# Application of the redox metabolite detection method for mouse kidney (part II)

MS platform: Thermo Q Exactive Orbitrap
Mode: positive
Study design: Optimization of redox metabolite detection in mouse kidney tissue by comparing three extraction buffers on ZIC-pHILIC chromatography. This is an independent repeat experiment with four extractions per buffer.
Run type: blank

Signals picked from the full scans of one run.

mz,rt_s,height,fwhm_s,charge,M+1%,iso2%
335.196,109,3.1e5,10,-,-,-
426.296,109,2.9e5,6,-,-,-
100.076,109,2.6e5,10,-,-,-
178.123,109,2.5e5,6,-,-,-
472.266,109,2.5e5,28,-,-,-
128.107,109,2.1e5,7,-,-,-
87.055,110,5.6e5,44,-,-,-
228.232,110,5.0e5,102,-,-,-
171.120,110,4.6e5,7,-,-,-
299.160,110,4.5e5,100,-,-,-
160.097,110,4.5e5,87,-,-,-
343.186,110,4.0e5,83,-,-,-
483.282,110,4.0e5,95,-,-,-
276.195,110,3.6e5,68,-,-,-
366.191,110,3.5e5,29,-,-,-
115.075,110,3.2e5,15,-,-,-
380.337,110,2.9e5,12,-,-,-
451.259,110,2.9e5,7,-,-,-
329.206,110,2.9e5,15,-,-,-
219.047,122,5.8e5,6,-,-,-
220.144,122,5.5e5,6,-,-,-
171.102,122,3.8e5,35,-,-,-
115.075,122,3.6e5,18,-,-,-
141.091,122,2.6e5,37,-,-,-
432.250,124,5.1e5,34,-,-,-
502.276,124,4.4e5,34,-,-,-
343.186,124,4.2e5,31,-,-,-
277.095,124,3.9e5,7,-,-,-
479.287,124,3.8e5,23,-,-,-
487.284,124,3.4e5,17,-,-,-
112.076,124,3.4e5,35,-,-,-
401.207,124,3.0e5,10,-,-,-
178.123,124,2.9e5,32,-,-,-
274.176,125,5.2e5,10,-,-,-
334.165,125,4.5e5,34,-,-,-
330.191,125,4.2e5,32,-,-,-
155.107,125,3.9e5,35,-,-,-
267.171,125,3.8e5,34,-,-,-
240.123,125,3.5e5,34,-,-,-
223.144,125,3.3e5,35,-,-,-
241.133,125,3.3e5,26,-,-,-
159.149,125,3.2e5,17,-,-,-
322.191,125,2.6e5,9,-,-,-
473.265,125,2.4e5,10,-,-,-
157.134,127,5.7e5,38,-,-,-
214.253,127,4.7e5,34,-,-,-
392.170,127,4.4e5,17,-,-,-
237.196,127,4.3e5,29,-,-,-
208.191,127,4.3e5,35,-,-,-
776.232,127,4.3e5,7,-,-,-
372.066,127,4.2e5,29,-,-,-
372.265,127,4.2e5,9,-,-,-
449.265,127,3.9e5,13,-,-,-
479.260,127,3.9e5,16,-,-,-
462.147,127,3.8e5,35,-,-,-
349.212,127,3.8e5,32,-,-,-
288.180,127,3.8e5,32,-,-,-
348.201,127,3.7e5,19,-,-,-
380.207,127,3.6e5,20,-,-,-
100.076,127,3.1e5,13,-,-,-
433.233,127,3.0e5,17,-,-,-
330.170,127,2.8e5,13,-,-,-
146.980,128,5.8e5,23,-,-,-
273.181,128,5.6e5,26,-,-,-
456.285,128,5.2e5,10,-,-,-
210.197,128,5.0e5,34,-,-,-
421.270,128,4.8e5,9,-,-,-
171.105,128,4.6e5,20,-,-,-
280.175,128,4.4e5,31,-,-,-
172.133,128,4.3e5,32,-,-,-
376.212,128,3.9e5,13,-,-,-
359.218,128,3.9e5,23,-,-,-
507.291,128,3.5e5,15,-,-,-
205.118,128,3.5e5,28,-,-,-
395.254,128,3.2e5,29,-,-,-
324.180,128,3.2e5,19,-,-,-
324.191,128,3.1e5,31,-,-,-
245.117,128,3.1e5,16,-,-,-
437.276,128,3.1e5,7,-,-,-
194.137,128,2.9e5,34,-,-,-
351.239,128,2.8e5,12,-,-,-
447.347,128,2.8e5,31,-,-,-
273.253,128,2.8e5,25,-,-,-
281.149,128,2.7e5,29,-,-,-
197.129,128,2.7e5,35,-,-,-
312.191,128,2.5e5,10,-,-,-
227.139,130,5.7e5,35,-,-,-
363.212,130,5.5e5,29,-,-,-
320.170,130,4.7e5,34,-,-,-
490.291,130,4.4e5,13,-,-,-
702.214,130,4.4e5,6,-,-,-
311.162,130,3.9e5,10,-,-,-
276.144,130,3.8e5,34,-,-,-
381.202,130,3.6e5,31,-,-,-
195.113,130,3.5e5,35,-,-,-
265.154,130,3.3e5,34,-,-,-
177.055,130,3.2e5,35,-,-,-
255.149,130,3.0e5,12,-,-,-
439.244,130,2.5e5,32,-,-,-
190.086,130,2.1e5,12,-,-,-
221.128,131,5.9e5,34,-,-,-
223.064,131,5.7e5,19,-,-,-
180.102,131,5.5e5,35,-,-,-
244.133,131,5.5e5,17,-,-,-
316.175,131,5.3e5,32,-,-,-
302.160,131,5.3e5,34,-,-,-
200.128,131,5.1e5,26,-,-,-
369.428,131,4.6e5,22,-,-,-
391.189,131,4.6e5,34,-,-,-
277.143,131,4.6e5,22,-,-,-
405.223,131,4.5e5,34,-,-,-
371.101,131,4.5e5,17,-,-,-
385.197,131,4.5e5,32,-,-,-
518.323,131,4.3e5,10,-,-,-
480.157,131,4.1e5,15,-,-,-
301.176,131,4.0e5,31,-,-,-
388.211,131,3.8e5,16,-,-,-
399.250,131,3.5e5,29,-,-,-
340.394,131,3.5e5,32,-,-,-
376.259,131,3.3e5,12,-,-,-
297.082,131,3.2e5,17,-,-,-
290.186,131,3.2e5,10,-,-,-
259.133,131,3.1e5,19,-,-,-
352.175,131,3.1e5,28,-,-,-
291.191,131,2.9e5,26,-,-,-
387.212,131,2.9e5,9,-,-,-
284.217,131,2.6e5,15,-,-,-
253.154,131,2.5e5,19,-,-,-
278.138,131,2.4e5,29,-,-,-
572.489,132,4.6e5,20,-,-,-
274.165,132,4.5e5,28,-,-,-
363.191,132,4.4e5,17,-,-,-
211.144,132,4.3e5,35,-,-,-
463.131,132,4.2e5,12,-,-,-
289.176,132,3.9e5,29,-,-,-
154.086,132,3.7e5,35,-,-,-
517.429,132,3.5e5,31,-,-,-
430.281,132,3.4e5,12,-,-,-
242.117,132,3.3e5,34,-,-,-
318.191,132,3.3e5,29,-,-,-
255.134,132,3.0e5,35,-,-,-
332.206,132,2.9e5,12,-,-,-
330.154,132,2.8e5,28,-,-,-
115.095,132,2.8e5,26,-,-,-
409.183,132,2.8e5,19,-,-,-
272.149,132,2.6e5,34,-,-,-
297.160,132,2.6e5,19,-,-,-
291.170,132,2.5e5,10,-,-,-
126.103,132,2.3e5,26,-,-,-
252.123,134,5.3e5,34,-,-,-
424.233,134,4.7e5,28,-,-,-
303.191,134,4.6e5,29,-,-,-
168.138,134,4.5e5,35,-,-,-
219.195,134,3.9e5,34,-,-,-
374.063,134,3.9e5,31,-,-,-
313.321,134,3.9e5,32,-,-,-
544.313,134,3.8e5,32,-,-,-
411.260,134,3.7e5,23,-,-,-
298.346,134,3.7e5,31,-,-,-
279.170,134,3.4e5,32,-,-,-
224.128,134,3.4e5,34,-,-,-
328.154,134,3.3e5,12,-,-,-
213.160,134,3.1e5,31,-,-,-
638.242,134,3.0e5,23,-,-,-
410.217,134,3.0e5,13,-,-,-
148.112,134,2.8e5,20,-,-,-
183.113,134,2.7e5,35,-,-,-
214.143,134,2.4e5,23,-,-,-
182.165,134,2.1e5,18,-,-,-
333.334,135,4.8e5,34,-,-,-
270.133,135,4.3e5,31,-,-,-
279.101,135,4.2e5,35,-,-,-
290.160,135,3.7e5,32,-,-,-
193.144,135,3.7e5,35,-,-,-
213.123,135,3.6e5,35,-,-,-
195.065,135,2.8e5,15,-,-,-
173.081,137,5.9e5,35,-,-,-
407.269,137,5.2e5,29,-,-,-
254.149,137,4.9e5,34,-,-,-
311.162,137,4.8e5,23,-,-,-
270.315,137,4.3e5,32,-,-,-
186.113,137,3.5e5,34,-,-,-
294.133,137,3.3e5,22,-,-,-
422.217,137,2.8e5,18,-,-,-
296.149,137,2.8e5,28,-,-,-
684.202,137,2.5e5,13,-,-,-
239.238,137,2.3e5,22,-,-,-
298.164,137,2.1e5,31,-,-,-
517.270,138,5.3e5,20,-,-,-
171.120,138,4.9e5,31,-,-,-
212.128,138,4.9e5,35,-,-,-
228.196,138,4.7e5,35,-,-,-
427.155,138,4.1e5,16,-,-,-
545.461,138,3.8e5,26,-,-,-
478.302,138,3.4e5,31,-,-,-
550.709,138,3.4e5,25,-,-,-
243.134,138,3.2e5,26,-,-,-
406.208,138,2.9e5,34,-,-,-
243.160,138,2.5e5,7,-,-,-
422.184,138,2.5e5,22,-,-,-
466.209,138,1.8e5,9,-,-,-
375.213,138,1.7e5,19,-,-,-
288.144,140,5.7e5,34,-,-,-
260.149,140,4.8e5,35,-,-,-
331.186,140,4.3e5,32,-,-,-
330.008,140,3.6e5,35,-,-,-
192.138,140,3.6e5,35,-,-,-
151.096,140,3.6e5,26,-,-,-
216.123,141,5.8e5,35,-,-,-
207.159,141,3.7e5,35,-,-,-
313.143,141,3.5e5,34,-,-,-
224.139,141,2.3e5,19,-,-,-
230.139,141,2.2e5,16,-,-,-
101.060,141,2.0e5,15,-,-,-
183.078,143,5.9e5,35,-,-,-
210.113,143,5.1e5,34,-,-,-
428.239,143,3.5e5,23,-,-,-
172.152,143,3.4e5,34,-,-,-
117.091,143,2.7e5,28,-,-,-
266.138,143,2.5e5,15,-,-,-
182.118,143,2.4e5,13,-,-,-
180.159,143,2.0e5,16,-,-,-
126.091,144,5.3e5,35,-,-,-
209.129,144,5.1e5,25,-,-,-
253.179,144,3.9e5,35,-,-,-
383.204,144,3.8e5,23,-,-,-
395.193,144,2.9e5,26,-,-,-
251.000,144,2.8e5,26,-,-,-
184.097,144,2.8e5,32,-,-,-
178.986,144,2.6e5,12,-,-,-
186.149,144,2.4e5,12,-,-,-
195.084,144,2.4e5,20,-,-,-
229.107,144,2.3e5,9,-,-,-
335.148,144,1.9e5,13,-,-,-
138.091,144,1.8e5,15,-,-,-
171.105,146,4.7e5,31,-,-,-
242.138,146,4.1e5,34,-,-,-
284.149,146,4.0e5,34,-,-,-
374.181,146,4.0e5,34,-,-,-
328.011,146,3.3e5,35,-,-,-
317.154,146,3.3e5,34,-,-,-
234.134,146,2.7e5,13,-,-,-
325.143,146,2.6e5,13,-,-,-
252.143,146,2.5e5,25,-,-,-
355.186,146,2.4e5,28,-,-,-
384.188,146,2.0e5,19,-,-,-
177.148,146,1.8e5,13,-,-,-
200.164,146,1.7e5,15,-,-,-
341.218,147,5.6e5,35,-,-,-
241.173,147,5.2e5,35,-,-,-
226.107,147,5.1e5,34,-,-,-
353.121,147,4.4e5,34,-,-,-
304.175,147,4.1e5,32,-,-,-
128.071,147,3.2e5,26,-,-,-
211.108,147,2.9e5,32,-,-,-
328.187,147,2.5e5,15,-,-,-
173.165,147,2.3e5,19,-,-,-
280.163,147,2.3e5,15,-,-,-
167.107,147,2.2e5,15,-,-,-
169.097,148,5.0e5,35,-,-,-
483.282,148,4.8e5,34,-,-,-
202.180,148,4.0e5,35,-,-,-
176.107,148,3.6e5,37,-,-,-
239.156,148,3.3e5,29,-,-,-
171.138,148,3.3e5,35,-,-,-
404.192,148,3.3e5,31,-,-,-
144.102,148,3.0e5,20,-,-,-
314.159,148,2.8e5,26,-,-,-
335.158,148,2.7e5,26,-,-,-
157.097,148,2.7e5,19,-,-,-
174.128,148,2.7e5,19,-,-,-
212.015,148,2.5e5,18,-,-,-
322.176,148,2.1e5,7,-,-,-
205.086,148,1.9e5,13,-,-,-
139.050,148,1.8e5,12,-,-,-
329.207,148,1.6e5,6,-,-,-
286.165,148,1.6e5,7,-,-,-
228.232,150,5.3e5,20,-,-,-
410.184,150,4.1e5,34,-,-,-
276.195,150,3.7e5,34,-,-,-
212.012,150,3.2e5,34,-,-,-
115.075,150,2.8e5,12,-,-,-
113.071,150,2.5e5,10,-,-,-
196.133,150,2.4e5,19,-,-,-
95.060,150,2.3e5,12,-,-,-
190.098,150,2.2e5,25,-,-,-
182.096,150,2.0e5,10,-,-,-
319.158,150,2.0e5,15,-,-,-
478.228,150,1.9e5,15,-,-,-
168.102,150,1.5e5,9,-,-,-
400.216,151,5.8e5,34,-,-,-
183.102,151,5.5e5,35,-,-,-
136.022,151,3.0e5,22,-,-,-
371.229,151,2.8e5,12,-,-,-
551.308,151,2.5e5,9,-,-,-
419.238,151,2.2e5,10,-,-,-
435.216,151,2.1e5,9,-,-,-
117.102,151,1.9e5,9,-,-,-
73.065,151,1.9e5,13,-,-,-
299.160,153,5.3e5,35,-,-,-
189.123,153,5.3e5,35,-,-,-
160.097,153,4.7e5,35,-,-,-
100.112,153,4.4e5,35,-,-,-
499.254,153,4.1e5,28,-,-,-
298.195,153,4.0e5,19,-,-,-
274.176,153,3.9e5,18,-,-,-
169.086,153,3.8e5,34,-,-,-
102.091,153,3.4e5,19,-,-,-
251.185,153,3.4e5,32,-,-,-
201.112,153,3.1e5,34,-,-,-
297.058,153,2.6e5,15,-,-,-
232.154,153,2.6e5,16,-,-,-
176.092,153,2.4e5,19,-,-,-
312.191,153,2.4e5,12,-,-,-
403.190,153,2.3e5,7,-,-,-
187.097,153,2.2e5,19,-,-,-
252.137,154,3.9e5,18,-,-,-
156.102,154,3.0e5,28,-,-,-
215.103,154,2.5e5,19,-,-,-
235.169,154,2.5e5,15,-,-,-
219.174,154,2.4e5,12,-,-,-
99.055,154,2.2e5,15,-,-,-
139.112,162,5.6e5,9,-,-,-
145.097,163,5.0e5,38,-,-,-
155.118,165,5.8e5,12,-,-,-
394.234,165,5.6e5,6,-,-,-
125.071,165,5.3e5,34,-,-,-
118.086,165,4.9e5,12,-,-,-
102.091,165,4.6e5,15,-,-,-
126.091,165,4.3e5,38,-,-,-
236.113,165,3.3e5,40,-,-,-
365.207,165,3.2e5,13,-,-,-
102.055,165,2.7e5,18,-,-,-
197.129,165,2.6e5,35,-,-,-
178.123,165,2.3e5,7,-,-,-
177.055,165,1.9e5,7,-,-,-
336.180,166,5.7e5,9,-,-,-
113.107,166,5.5e5,25,-,-,-
212.212,166,5.2e5,4,-,-,-
159.149,166,4.5e5,6,-,-,-
341.218,166,4.2e5,29,-,-,-
462.147,166,4.1e5,21,-,-,-
168.138,166,4.0e5,15,-,-,-
184.181,166,3.7e5,9,-,-,-
335.158,166,3.5e5,13,-,-,-
277.095,166,3.4e5,22,-,-,-
224.128,166,3.3e5,38,-,-,-
237.196,166,3.2e5,22,-,-,-
165.102,166,3.2e5,12,-,-,-
483.281,166,3.1e5,12,-,-,-
156.102,166,2.9e5,21,-,-,-
143.082,166,2.8e5,105,-,-,-
334.165,166,2.6e5,10,-,-,-
344.218,166,2.6e5,16,-,-,-
326.207,166,2.4e5,16,-,-,-
283.165,168,5.5e5,10,-,-,-
464.373,168,5.4e5,37,-,-,-
333.202,168,5.1e5,13,-,-,-
517.430,168,4.6e5,37,-,-,-
288.144,168,4.4e5,37,-,-,-
257.186,168,4.2e5,7,-,-,-
299.160,168,4.2e5,25,-,-,-
210.197,168,4.1e5,25,-,-,-
316.175,168,4.0e5,9,-,-,-
288.180,168,3.7e5,16,-,-,-
502.276,168,3.5e5,19,-,-,-
209.129,168,3.3e5,43,-,-,-
302.160,168,3.1e5,16,-,-,-
492.405,168,3.0e5,7,-,-,-
328.223,168,3.0e5,12,-,-,-
371.229,168,2.7e5,7,-,-,-
157.122,168,2.6e5,12,-,-,-
414.260,168,2.6e5,6,-,-,-
233.175,168,2.4e5,40,-,-,-
211.169,168,2.3e5,18,-,-,-
272.149,168,2.2e5,29,-,-,-
266.139,168,2.1e5,7,-,-,-
332.170,168,1.9e5,34,-,-,-
437.276,168,1.9e5,7,-,-,-
345.202,168,1.9e5,9,-,-,-
407.269,169,5.8e5,34,-,-,-
139.123,169,5.6e5,38,-,-,-
146.980,169,5.6e5,23,-,-,-
436.342,169,5.0e5,35,-,-,-
251.139,169,4.4e5,16,-,-,-
284.210,169,4.2e5,18,-,-,-
289.176,169,4.2e5,32,-,-,-
330.202,169,4.1e5,13,-,-,-
210.113,169,3.8e5,38,-,-,-
229.155,169,3.6e5,9,-,-,-
369.202,169,3.5e5,12,-,-,-
295.165,169,3.4e5,10,-,-,-
290.160,169,3.3e5,34,-,-,-
274.165,169,3.3e5,13,-,-,-
255.134,169,3.2e5,35,-,-,-
187.097,169,2.9e5,12,-,-,-
116.053,169,2.6e5,32,-,-,-
344.170,169,2.3e5,32,-,-,-
303.191,169,2.2e5,12,-,-,-
299.207,169,2.1e5,7,-,-,-
